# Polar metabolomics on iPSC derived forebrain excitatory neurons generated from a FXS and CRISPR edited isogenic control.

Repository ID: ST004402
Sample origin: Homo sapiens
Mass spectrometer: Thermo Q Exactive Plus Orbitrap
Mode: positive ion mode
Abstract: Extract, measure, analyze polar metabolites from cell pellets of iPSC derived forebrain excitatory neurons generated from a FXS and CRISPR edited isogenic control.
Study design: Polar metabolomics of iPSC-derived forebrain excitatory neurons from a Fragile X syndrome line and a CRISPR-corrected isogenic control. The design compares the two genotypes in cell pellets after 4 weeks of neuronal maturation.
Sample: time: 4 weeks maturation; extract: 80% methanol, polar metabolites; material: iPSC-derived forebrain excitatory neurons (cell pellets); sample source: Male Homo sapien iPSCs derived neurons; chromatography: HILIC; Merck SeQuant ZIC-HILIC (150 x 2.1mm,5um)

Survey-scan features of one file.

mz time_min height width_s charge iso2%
106.049 5.95 6.0e4 7 - -
204.087 5.98 4.4e5 17 1 23
521.169 5.98 3.5e5 14 - -
302.114 5.98 2.6e5 30 - -
280.139 5.98 2.3e5 17 - -
262.128 5.98 2.0e5 13 - -
781.249 5.98 1.6e5 17 - -
134.071 5.98 1.3e5 41 - -
202.108 5.98 1.2e5 33 - -
88.113 5.98 1.1e5 41 - -
160.076 5.98 1.1e5 16 - -
365.207 5.98 1.1e5 49 - -
223.075 5.98 1.0e5 16 - -
262.085 5.98 8.7e4 9 - -
215.094 5.98 8.6e4 16 - -
114.128 5.98 6.5e4 41 - -
128.107 5.98 5.0e4 41 - -
125.107 6.00 1.7e5 58 - -
543.151 6.00 1.1e5 9 - -
143.073 6.00 1.1e5 12 - -
117.057 6.00 1.0e5 7 - -
195.088 6.00 9.2e4 17 - -
164.093 6.00 7.1e4 48 - -
157.988 6.00 7.0e4 41 - -
106.052 6.00 6.0e4 13 - -
234.149 6.00 4.7e4 35 - -
170.060 6.02 2.6e5 14 - -
189.067 6.02 9.7e4 16 - -
428.149 6.02 8.2e4 9 - -
151.087 6.02 7.9e4 42 - -
125.071 6.05 4.6e5 45 - -
151.062 6.05 4.1e5 11 - -
190.107 6.05 3.8e5 33 - -
123.055 6.05 3.3e5 58 - -
277.199 6.05 2.0e5 56 - -
189.087 6.05 1.6e5 13 - -
134.118 6.05 1.6e5 17 - -
212.084 6.05 1.4e5 41 - -
164.082 6.05 7.3e4 43 - -
84.045 6.05 6.9e4 32 - -
211.069 6.05 5.8e4 10 - -
100.040 6.05 5.2e4 39 - -
166.053 6.05 4.9e4 9 - -
144.066 6.07 2.4e5 25 - -
166.107 6.07 2.1e5 16 - -
227.079 6.07 2.0e5 9 - -
188.063 6.07 1.8e5 13 - -
145.097 6.07 1.5e5 55 - -
155.054 6.07 1.4e5 12 - -
494.157 6.07 1.3e5 12 - -
141.102 6.07 1.3e5 41 - -
151.098 6.07 1.2e5 51 - -
159.076 6.07 1.2e5 14 - -
228.232 6.07 1.1e5 42 - -
148.087 6.07 1.0e5 43 - -
175.098 6.07 7.5e4 33 - -
203.081 6.07 6.8e4 19 - -
154.086 6.07 5.7e4 42 - -
243.053 6.07 5.1e4 7 - -
249.061 6.10 3.1e5 13 - -
157.076 6.10 2.0e5 22 - -
141.066 6.10 1.8e5 39 - -
201.087 6.10 1.7e5 16 - -
186.076 6.10 1.4e5 14 - -
154.097 6.10 1.1e5 49 - -
118.082 6.10 1.1e5 12 - -
121.076 6.10 1.0e5 38 - -
188.064 6.10 9.5e4 6 - -
190.078 6.10 9.1e4 7 - -
137.107 6.10 6.4e4 38 - -
138.103 6.10 6.3e4 43 - -
496.089 6.10 6.2e4 13 - -
112.076 6.10 5.4e4 26 - -
153.066 6.10 5.0e4 35 - -
212.110 6.10 4.4e4 7 - -
117.103 6.12 2.5e5 23 - -
236.073 6.12 2.0e5 38 - -
136.087 6.12 1.6e5 46 - -
137.082 6.12 1.6e5 43 - -
139.123 6.12 1.3e5 52 - -
175.087 6.12 1.1e5 25 - -
122.097 6.12 1.1e5 49 - -
100.051 6.12 6.7e4 41 - -
165.139 6.12 6.5e4 35 - -
97.040 6.12 6.0e4 33 - -
155.093 6.12 4.3e4 29 - -
177.113 6.12 3.8e4 17 - -
372.319 6.14 1.4e5 65 - -
163.098 6.14 1.1e5 49 - -
122.081 6.14 9.9e4 33 - -
152.071 6.14 7.0e4 39 - -
423.183 6.14 5.0e4 13 - -
171.092 6.14 3.6e4 22 - -
440.094 6.17 3.9e5 19 1 -
125.038 6.17 7.0e4 35 - -
121.040 6.17 6.6e4 16 - -
192.024 6.17 5.7e4 12 - -
86.061 6.19 4.1e5 20 - -
204.066 6.19 9.8e4 23 - -
158.081 6.19 6.5e4 32 - -
